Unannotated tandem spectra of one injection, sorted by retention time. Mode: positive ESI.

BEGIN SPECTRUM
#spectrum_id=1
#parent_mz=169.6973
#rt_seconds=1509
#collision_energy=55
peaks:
59.5685:100
62.9670:77
66.7486:69
77.9606:87
87.7221:79
123.9607:96
END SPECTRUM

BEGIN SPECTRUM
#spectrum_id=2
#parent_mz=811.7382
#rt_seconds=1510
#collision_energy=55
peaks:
62.0396:82
426.3453:82
543.7680:100
548.7341:87
570.0259:90
786.7038:87
END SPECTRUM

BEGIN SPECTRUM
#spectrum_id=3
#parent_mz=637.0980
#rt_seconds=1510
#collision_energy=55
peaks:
68.9507:66
277.0462:90
310.1914:91
403.0405:75
504.9985:75
518.7916:100
547.2371:78
612.5487:95
END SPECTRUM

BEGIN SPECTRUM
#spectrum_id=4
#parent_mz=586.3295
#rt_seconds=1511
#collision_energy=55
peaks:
51.3583:71
117.9395:90
134.4369:76
188.2538:83
263.9864:79
402.1047:100
END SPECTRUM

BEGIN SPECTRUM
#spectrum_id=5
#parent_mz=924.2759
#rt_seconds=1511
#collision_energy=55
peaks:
73.0525:73
75.0366:87
97.9123:73
146.0485:74
177.0069:74
347.3216:100
550.9736:90
627.3239:99
END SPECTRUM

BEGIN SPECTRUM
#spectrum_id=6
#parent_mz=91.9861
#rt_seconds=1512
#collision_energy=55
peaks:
51.4398:76
53.5835:88
60.1778:100
74.3601:87
77.3847:84
83.1843:90
90.1384:88
END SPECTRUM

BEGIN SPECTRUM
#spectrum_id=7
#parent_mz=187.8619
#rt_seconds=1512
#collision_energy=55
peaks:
56.5196:75
57.3500:77
59.9484:75
61.5680:80
80.0967:84
85.7197:88
106.3716:85
133.2678:87
157.3056:94
185.8153:100
END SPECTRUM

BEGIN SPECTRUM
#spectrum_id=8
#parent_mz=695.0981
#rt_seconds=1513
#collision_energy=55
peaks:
61.0830:86
89.0606:88
134.1573:89
483.4936:100
END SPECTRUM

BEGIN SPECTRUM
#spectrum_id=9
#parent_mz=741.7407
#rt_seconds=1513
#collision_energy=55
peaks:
196.9388:100
313.1808:84
370.4142:84
398.0909:90
399.1469:87
END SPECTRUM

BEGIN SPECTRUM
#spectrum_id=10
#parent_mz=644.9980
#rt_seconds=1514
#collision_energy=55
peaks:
51.8953:58
57.9876:51
58.9337:54
59.0780:57
78.0456:57
99.9874:55
112.8656:64
134.1663:57
134.1769:57
164.9546:60
580.6642:63
643.4011:100
END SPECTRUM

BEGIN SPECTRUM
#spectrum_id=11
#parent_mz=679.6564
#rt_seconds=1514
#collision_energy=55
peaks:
70.9010:79
128.8384:75
150.0630:82
213.0414:72
287.3273:75
482.9295:100
546.4760:87
575.3930:82
END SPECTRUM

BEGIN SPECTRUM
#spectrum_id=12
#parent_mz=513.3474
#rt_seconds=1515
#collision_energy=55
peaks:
85.9982:98
165.9658:92
254.8323:100
293.1956:88
END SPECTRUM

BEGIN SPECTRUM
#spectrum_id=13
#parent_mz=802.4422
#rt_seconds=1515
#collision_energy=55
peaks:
80.5904:82
93.4340:78
94.4947:90
107.6158:89
119.8142:78
134.6542:77
138.7312:79
149.5364:87
225.2873:100
310.7675:84
END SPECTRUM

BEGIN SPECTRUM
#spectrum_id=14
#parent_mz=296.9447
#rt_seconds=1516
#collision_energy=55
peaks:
53.7307:71
57.5681:66
64.0274:71
67.8630:67
70.4166:71
87.9886:82
98.3533:100
246.3071:83
END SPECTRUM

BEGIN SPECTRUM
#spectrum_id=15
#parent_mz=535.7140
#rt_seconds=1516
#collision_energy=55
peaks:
50.3946:56
58.1083:61
65.6656:75
67.0797:67
68.6135:60
69.7070:63
79.6661:62
147.0266:83
191.0654:78
496.6311:100
END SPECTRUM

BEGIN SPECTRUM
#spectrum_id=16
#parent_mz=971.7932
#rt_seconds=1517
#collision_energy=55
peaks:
124.1214:70
181.9285:86
290.7578:77
569.7796:83
839.1378:100
END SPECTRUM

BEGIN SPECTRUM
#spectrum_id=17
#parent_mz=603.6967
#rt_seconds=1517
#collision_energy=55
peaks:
76.0645:70
156.0518:74
276.0744:76
397.9467:74
491.0623:100
END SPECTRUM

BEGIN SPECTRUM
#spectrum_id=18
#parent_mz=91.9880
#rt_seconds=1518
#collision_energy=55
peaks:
54.8968:75
56.2914:77
67.0852:82
68.5012:100
71.2512:82
END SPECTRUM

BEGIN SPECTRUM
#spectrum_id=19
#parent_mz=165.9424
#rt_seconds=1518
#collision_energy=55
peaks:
61.2499:75
84.3271:88
93.4321:99
141.5616:100
END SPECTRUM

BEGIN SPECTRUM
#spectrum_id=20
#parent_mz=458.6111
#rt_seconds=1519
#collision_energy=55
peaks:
85.9631:85
86.0813:100
102.0697:75
152.1532:83
253.2909:97
END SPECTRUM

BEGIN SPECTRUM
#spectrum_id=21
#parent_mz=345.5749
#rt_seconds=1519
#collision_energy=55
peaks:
56.0704:81
72.7632:94
89.5520:100
117.9846:91
130.9702:97
END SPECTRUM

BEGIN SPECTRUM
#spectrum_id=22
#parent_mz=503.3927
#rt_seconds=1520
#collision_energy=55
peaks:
50.9084:70
51.4090:76
55.2699:74
56.4552:81
78.7501:79
97.5591:93
107.6525:100
124.4830:80
171.3714:93
END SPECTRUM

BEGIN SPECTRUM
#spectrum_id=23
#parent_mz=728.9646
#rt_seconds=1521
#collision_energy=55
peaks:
111.0734:84
115.0792:80
221.0713:98
333.0672:100
378.9152:94
408.1313:96
442.0387:96
549.4545:97
END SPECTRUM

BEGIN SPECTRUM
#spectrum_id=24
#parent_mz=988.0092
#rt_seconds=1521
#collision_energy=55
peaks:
247.7911:89
266.3217:88
288.9811:97
350.9259:81
423.8088:89
531.7523:82
537.6566:100
638.2375:97
847.7195:89
END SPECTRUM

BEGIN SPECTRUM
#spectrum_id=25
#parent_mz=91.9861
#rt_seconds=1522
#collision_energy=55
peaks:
53.9961:92
59.4351:100
61.5203:96
END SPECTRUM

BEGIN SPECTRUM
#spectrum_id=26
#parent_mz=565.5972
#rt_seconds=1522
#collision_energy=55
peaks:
57.4040:68
61.5487:69
75.4854:78
77.2405:90
105.2138:72
111.2662:79
114.2782:100
118.6165:87
140.0487:74
358.6463:84
448.0471:90
END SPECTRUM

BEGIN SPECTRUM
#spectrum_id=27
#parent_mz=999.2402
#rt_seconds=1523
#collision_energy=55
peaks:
166.9326:90
266.1523:91
347.8737:100
364.7103:97
716.0438:91
773.7074:96
938.4875:98
END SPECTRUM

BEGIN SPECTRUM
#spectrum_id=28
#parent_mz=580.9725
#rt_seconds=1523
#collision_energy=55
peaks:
52.0088:72
63.9484:70
105.9927:76
115.0889:73
153.9666:87
181.9461:76
205.0652:84
213.0593:79
368.7216:79
464.4538:94
491.8398:100
543.4938:86
END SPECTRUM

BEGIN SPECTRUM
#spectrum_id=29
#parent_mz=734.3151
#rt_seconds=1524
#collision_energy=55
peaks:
76.0651:76
125.0525:77
243.8541:80
343.2419:79
383.8219:100
END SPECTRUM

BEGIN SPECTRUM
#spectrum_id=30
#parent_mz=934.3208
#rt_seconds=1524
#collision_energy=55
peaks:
105.9336:84
126.0389:80
263.1056:98
350.8149:100
427.9553:88
878.4449:98
END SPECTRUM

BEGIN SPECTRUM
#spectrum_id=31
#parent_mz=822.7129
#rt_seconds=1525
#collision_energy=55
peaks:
61.2548:92
62.9834:94
81.1542:86
84.3399:92
190.8323:97
350.5442:100
END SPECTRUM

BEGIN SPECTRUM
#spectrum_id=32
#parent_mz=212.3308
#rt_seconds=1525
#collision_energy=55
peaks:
53.8368:76
63.9741:85
79.3768:87
84.0955:86
108.9930:90
137.5419:100
140.6732:84
END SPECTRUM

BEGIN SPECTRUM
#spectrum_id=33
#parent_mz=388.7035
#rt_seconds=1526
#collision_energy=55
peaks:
51.8320:90
52.0855:100
55.1366:94
55.4799:91
67.6713:86
90.4125:91
228.7581:98
369.7993:91
END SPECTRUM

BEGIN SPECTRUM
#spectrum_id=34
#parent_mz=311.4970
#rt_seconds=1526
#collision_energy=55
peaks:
52.5585:70
59.4555:91
96.1143:89
128.2773:100
149.1034:87
153.6851:98
158.9973:97
177.7714:95
218.7181:92
END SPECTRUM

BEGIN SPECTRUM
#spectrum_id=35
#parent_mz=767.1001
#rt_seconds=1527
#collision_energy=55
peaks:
60.4601:72
65.5830:71
72.5499:70
75.0930:70
80.8407:79
107.3061:78
181.9163:80
519.3563:100
END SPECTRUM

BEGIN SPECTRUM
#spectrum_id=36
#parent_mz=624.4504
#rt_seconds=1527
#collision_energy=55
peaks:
61.9431:79
153.0703:80
166.8476:97
343.3912:87
347.9159:93
421.7731:87
487.7401:100
END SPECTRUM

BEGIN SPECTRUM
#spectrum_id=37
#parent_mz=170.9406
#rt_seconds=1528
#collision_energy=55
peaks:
83.0681:81
89.9286:83
99.9818:83
108.9264:90
110.9616:83
111.0792:98
112.0628:83
120.0154:87
127.1015:86
128.9678:82
132.9183:87
141.1782:100
151.8345:86
158.8772:100
END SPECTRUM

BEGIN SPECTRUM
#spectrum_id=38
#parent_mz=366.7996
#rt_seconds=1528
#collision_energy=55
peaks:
53.2189:73
60.8657:78
62.5730:79
63.5131:83
72.9046:77
76.8318:83
77.8066:93
79.1612:84
159.5546:91
175.9657:100
211.7174:94
END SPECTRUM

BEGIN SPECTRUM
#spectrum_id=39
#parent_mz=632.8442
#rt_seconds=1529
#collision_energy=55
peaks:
52.6530:64
70.1684:77
81.0295:73
112.4744:91
213.6757:100
324.7712:96
576.9578:92
END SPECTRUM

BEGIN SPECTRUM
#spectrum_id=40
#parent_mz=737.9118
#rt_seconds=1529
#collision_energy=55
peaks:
51.6936:67
62.3749:75
65.7251:94
73.8397:89
77.5186:86
79.8482:84
87.1262:100
103.5814:92
135.7669:79
164.2879:94
215.2981:83
661.5710:92
END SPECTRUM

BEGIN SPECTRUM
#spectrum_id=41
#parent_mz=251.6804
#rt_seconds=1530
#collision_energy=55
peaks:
50.2540:66
54.6942:65
72.1739:69
82.2814:71
101.3277:100
111.0903:79
112.8703:80
117.6250:86
128.6151:81
213.4641:89
END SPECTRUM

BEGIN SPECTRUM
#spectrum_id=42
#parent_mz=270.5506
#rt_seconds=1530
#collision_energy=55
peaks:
121.0176:92
159.0740:84
176.0198:95
224.7555:100
END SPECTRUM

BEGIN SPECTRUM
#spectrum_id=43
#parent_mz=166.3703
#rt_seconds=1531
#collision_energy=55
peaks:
60.2692:75
68.4176:91
88.4199:90
90.1390:86
95.2742:92
101.9279:85
128.6083:96
132.0481:100
135.4742:85
END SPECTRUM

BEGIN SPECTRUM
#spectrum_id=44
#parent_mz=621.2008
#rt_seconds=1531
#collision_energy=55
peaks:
72.0398:65
164.8903:75
538.6747:84
565.2352:100
END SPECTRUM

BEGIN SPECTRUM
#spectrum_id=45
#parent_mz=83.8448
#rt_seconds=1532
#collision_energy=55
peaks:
51.2154:69
51.9775:69
57.8820:100
71.0500:91
72.4304:95
END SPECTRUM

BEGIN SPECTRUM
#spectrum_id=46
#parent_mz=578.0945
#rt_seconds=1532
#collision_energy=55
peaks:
56.0152:70
246.0542:92
276.8760:93
576.1168:100
END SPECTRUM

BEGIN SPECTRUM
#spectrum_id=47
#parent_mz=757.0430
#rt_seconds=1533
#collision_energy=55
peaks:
230.0032:73
514.3423:84
551.3397:80
598.2890:100
END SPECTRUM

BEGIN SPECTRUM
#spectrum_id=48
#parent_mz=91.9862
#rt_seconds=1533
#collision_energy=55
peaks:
55.7532:80
79.4620:100
END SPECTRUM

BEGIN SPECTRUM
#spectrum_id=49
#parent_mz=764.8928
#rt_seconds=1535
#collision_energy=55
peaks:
74.8940:87
75.9960:84
84.9919:100
85.1199:85
109.0985:86
153.9790:91
176.1902:92
555.9368:97
END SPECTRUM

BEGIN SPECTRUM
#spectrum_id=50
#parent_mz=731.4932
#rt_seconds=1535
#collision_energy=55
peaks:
443.2732:100
443.3352:77
475.4397:80
666.2626:86
END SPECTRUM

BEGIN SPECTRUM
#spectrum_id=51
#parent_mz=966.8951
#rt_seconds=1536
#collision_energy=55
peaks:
103.9805:87
247.0169:100
265.1752:87
346.0631:83
END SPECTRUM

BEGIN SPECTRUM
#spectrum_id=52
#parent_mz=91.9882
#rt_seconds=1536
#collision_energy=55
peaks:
56.6694:73
60.9571:84
68.1570:89
70.5991:79
74.5342:84
83.7806:83
85.1733:100
90.4647:79
END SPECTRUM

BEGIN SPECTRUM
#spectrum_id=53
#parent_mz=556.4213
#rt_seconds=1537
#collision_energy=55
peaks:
87.0618:94
97.0378:85
108.9935:84
139.0183:94
196.1442:100
END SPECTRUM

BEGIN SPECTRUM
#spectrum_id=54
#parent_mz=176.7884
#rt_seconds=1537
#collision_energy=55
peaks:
50.7316:88
56.9574:88
63.5389:89
79.9671:88
96.6052:96
111.5523:90
150.3848:100
END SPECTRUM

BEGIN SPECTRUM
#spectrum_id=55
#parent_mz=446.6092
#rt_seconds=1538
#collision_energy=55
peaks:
54.4655:62
56.4861:67
67.4676:65
72.3597:70
76.4087:66
82.7725:84
86.7015:72
107.3776:84
143.3085:71
247.2363:84
261.3355:100
435.7596:83
END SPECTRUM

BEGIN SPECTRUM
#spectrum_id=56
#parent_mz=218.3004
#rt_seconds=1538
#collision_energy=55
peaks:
53.3019:78
84.7290:81
105.6241:91
191.6790:100
END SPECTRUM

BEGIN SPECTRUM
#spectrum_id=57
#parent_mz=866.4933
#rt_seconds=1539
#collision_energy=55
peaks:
63.0767:77
92.0691:72
125.9404:77
175.9814:82
177.0961:79
192.7885:80
232.0414:89
367.9521:80
459.1676:100
END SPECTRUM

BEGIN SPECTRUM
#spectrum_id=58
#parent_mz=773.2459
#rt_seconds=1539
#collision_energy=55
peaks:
61.0525:70
62.9364:95
273.2132:91
598.3773:100
END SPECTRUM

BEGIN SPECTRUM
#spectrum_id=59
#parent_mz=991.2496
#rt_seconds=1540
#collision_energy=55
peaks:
93.9549:81
219.0203:83
380.0793:75
485.1551:81
676.8608:100
766.4261:78
END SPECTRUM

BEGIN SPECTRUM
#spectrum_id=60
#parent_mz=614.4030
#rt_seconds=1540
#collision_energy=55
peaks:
55.3323:74
63.9630:92
81.8710:83
106.5490:84
114.5353:88
120.2671:100
121.6193:79
END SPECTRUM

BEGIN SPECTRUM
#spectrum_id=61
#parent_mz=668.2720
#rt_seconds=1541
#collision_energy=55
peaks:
50.4624:70
58.2106:67
58.8412:72
60.5408:81
70.9306:71
72.1988:67
77.1269:66
123.1748:74
165.5048:87
305.6148:79
337.9527:76
414.6092:81
588.7323:100
END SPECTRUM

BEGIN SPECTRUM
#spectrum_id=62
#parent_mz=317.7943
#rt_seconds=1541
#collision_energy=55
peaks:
65.6927:94
66.0200:79
84.1811:87
111.2777:100
113.5615:85
284.8809:99
END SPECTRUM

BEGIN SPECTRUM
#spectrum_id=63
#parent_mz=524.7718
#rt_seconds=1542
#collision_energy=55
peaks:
52.3233:63
64.6290:68
89.2979:75
117.8895:69
152.3144:99
177.7329:80
343.6370:100
END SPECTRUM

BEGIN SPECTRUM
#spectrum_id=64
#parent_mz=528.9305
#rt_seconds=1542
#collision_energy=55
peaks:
51.0041:83
55.1210:82
56.6062:89
65.0915:100
83.6709:92
117.8752:96
END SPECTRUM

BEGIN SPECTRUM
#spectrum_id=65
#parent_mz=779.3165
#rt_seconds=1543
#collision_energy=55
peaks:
58.9445:69
130.8738:89
493.9773:89
555.9614:100
END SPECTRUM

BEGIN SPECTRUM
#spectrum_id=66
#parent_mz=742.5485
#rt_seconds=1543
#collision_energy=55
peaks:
91.8860:88
96.9462:99
121.0452:91
150.1538:87
300.9710:99
429.5015:84
491.8798:95
734.1371:100
END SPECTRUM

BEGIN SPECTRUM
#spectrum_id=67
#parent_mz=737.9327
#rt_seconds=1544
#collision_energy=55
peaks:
53.0374:92
68.0287:82
199.0290:93
206.0970:100
END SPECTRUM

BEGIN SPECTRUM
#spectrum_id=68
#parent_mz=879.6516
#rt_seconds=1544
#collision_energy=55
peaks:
150.9729:88
227.8001:80
333.0289:87
346.6569:81
377.8441:87
388.1782:85
835.1201:100
END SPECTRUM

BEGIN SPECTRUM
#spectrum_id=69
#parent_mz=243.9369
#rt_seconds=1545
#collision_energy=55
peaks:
51.8222:64
52.7327:82
57.2212:79
74.8189:86
93.8678:100
142.6285:93
148.7987:82
185.1681:82
END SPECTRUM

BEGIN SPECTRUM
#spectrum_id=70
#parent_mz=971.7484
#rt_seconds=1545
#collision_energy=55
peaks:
125.0716:85
280.8107:90
349.7134:93
386.4266:100
556.8420:99
815.4684:95
840.9020:94
END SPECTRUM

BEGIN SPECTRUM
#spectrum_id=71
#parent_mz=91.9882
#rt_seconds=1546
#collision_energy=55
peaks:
52.7771:85
65.3099:86
66.9046:88
71.3699:100
82.8850:98
END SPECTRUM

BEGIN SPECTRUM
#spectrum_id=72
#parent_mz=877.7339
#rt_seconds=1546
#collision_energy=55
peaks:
118.9391:99
282.3268:84
515.8064:100
861.2249:97
END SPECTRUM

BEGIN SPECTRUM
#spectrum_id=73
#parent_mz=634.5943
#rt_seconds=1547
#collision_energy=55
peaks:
315.0602:86
337.8074:100
386.2666:85
465.0512:86
605.5676:84
END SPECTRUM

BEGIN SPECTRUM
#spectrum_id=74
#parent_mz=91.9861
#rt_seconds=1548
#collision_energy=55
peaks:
56.5031:91
75.1959:96
77.9819:100
END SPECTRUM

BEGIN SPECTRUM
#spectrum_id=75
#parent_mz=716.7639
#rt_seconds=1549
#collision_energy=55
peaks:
60.2546:97
66.4191:93
101.0935:100
206.2872:94
421.4207:98
END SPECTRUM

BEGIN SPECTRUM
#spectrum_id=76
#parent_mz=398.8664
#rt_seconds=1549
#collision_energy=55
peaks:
62.9735:75
67.9984:65
74.9741:79
233.7516:68
346.1818:100
END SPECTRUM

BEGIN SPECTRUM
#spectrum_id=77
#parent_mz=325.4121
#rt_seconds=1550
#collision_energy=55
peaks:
53.2108:76
77.2635:85
92.6863:86
101.2648:89
156.6131:100
204.2645:83
212.0516:96
END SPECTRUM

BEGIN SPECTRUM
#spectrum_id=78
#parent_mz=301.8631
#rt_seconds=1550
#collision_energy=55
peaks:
92.8805:77
104.0864:72
106.9551:100
172.1585:82
202.0482:85
END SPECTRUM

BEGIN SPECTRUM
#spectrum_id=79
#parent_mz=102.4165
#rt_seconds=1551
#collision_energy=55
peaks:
51.9591:85
53.3236:84
53.7893:77
54.0020:83
56.6536:100
END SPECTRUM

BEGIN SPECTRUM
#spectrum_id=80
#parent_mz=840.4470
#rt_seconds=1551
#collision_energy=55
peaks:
63.9561:68
83.1145:78
202.0625:100
253.0177:88
634.4481:87
END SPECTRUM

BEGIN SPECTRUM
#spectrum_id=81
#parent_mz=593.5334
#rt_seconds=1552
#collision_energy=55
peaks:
51.3409:67
64.3220:74
66.3428:74
86.4004:89
166.2333:83
390.1644:94
529.4451:100
END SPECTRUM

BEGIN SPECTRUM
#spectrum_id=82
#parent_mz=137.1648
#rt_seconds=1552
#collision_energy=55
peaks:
62.8907:74
73.8988:79
76.0715:79
95.9350:100
END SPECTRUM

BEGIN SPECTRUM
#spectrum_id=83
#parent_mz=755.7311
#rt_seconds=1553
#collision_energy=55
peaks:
91.9885:83
210.1140:81
226.9703:78
373.7650:100
502.7153:88
505.5176:82
END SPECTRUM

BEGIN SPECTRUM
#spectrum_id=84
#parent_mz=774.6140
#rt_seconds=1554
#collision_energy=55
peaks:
57.9546:74
58.1688:77
61.6038:78
69.6972:90
70.8280:81
104.7876:100
108.3789:93
168.6216:91
474.0940:91
END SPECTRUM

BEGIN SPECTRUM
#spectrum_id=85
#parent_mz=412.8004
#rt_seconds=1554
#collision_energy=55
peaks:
55.9837:75
80.8767:83
87.0618:90
162.1816:93
196.2376:99
223.1445:100
240.1969:92
297.0757:89
END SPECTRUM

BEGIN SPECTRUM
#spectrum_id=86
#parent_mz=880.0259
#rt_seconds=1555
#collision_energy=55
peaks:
99.0785:81
102.0743:91
158.9980:88
235.0856:84
666.9262:100
END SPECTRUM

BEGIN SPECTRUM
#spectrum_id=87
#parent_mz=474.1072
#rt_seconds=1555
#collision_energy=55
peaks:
59.0813:74
180.0266:91
230.0377:85
381.3524:100
END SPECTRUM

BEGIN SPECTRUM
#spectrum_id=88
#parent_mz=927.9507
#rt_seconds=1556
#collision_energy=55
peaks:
81.8677:90
99.9658:86
337.9546:86
351.1580:90
792.5754:100
END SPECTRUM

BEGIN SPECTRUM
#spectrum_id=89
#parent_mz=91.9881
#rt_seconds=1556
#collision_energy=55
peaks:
58.9172:100
59.4704:84
66.1198:93
83.0176:92
88.5864:96
END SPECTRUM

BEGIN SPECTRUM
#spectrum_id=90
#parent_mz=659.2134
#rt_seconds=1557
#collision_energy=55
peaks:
58.9242:77
74.0618:86
90.9473:75
183.9932:89
331.1044:100
397.2930:87
403.9932:89
END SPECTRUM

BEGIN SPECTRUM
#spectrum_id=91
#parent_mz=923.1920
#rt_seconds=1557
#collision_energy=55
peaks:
99.0898:85
216.0426:93
269.0165:84
459.5911:100
END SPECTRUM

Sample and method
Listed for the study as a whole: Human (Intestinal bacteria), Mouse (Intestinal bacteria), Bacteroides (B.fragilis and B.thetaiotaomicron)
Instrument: Thermo Q-Exactive HF
Preparation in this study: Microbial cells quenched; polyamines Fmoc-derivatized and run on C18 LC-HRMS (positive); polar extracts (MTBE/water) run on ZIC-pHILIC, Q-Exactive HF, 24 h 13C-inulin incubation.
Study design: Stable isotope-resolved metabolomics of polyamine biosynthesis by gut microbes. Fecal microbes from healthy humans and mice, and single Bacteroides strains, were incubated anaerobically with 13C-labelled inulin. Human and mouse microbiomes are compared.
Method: Fmoc-derivatization-LC-HRMS
Time: 24 h
Material: microbial cells
Treatment: 13C-labelled inulin tracer
Dataset: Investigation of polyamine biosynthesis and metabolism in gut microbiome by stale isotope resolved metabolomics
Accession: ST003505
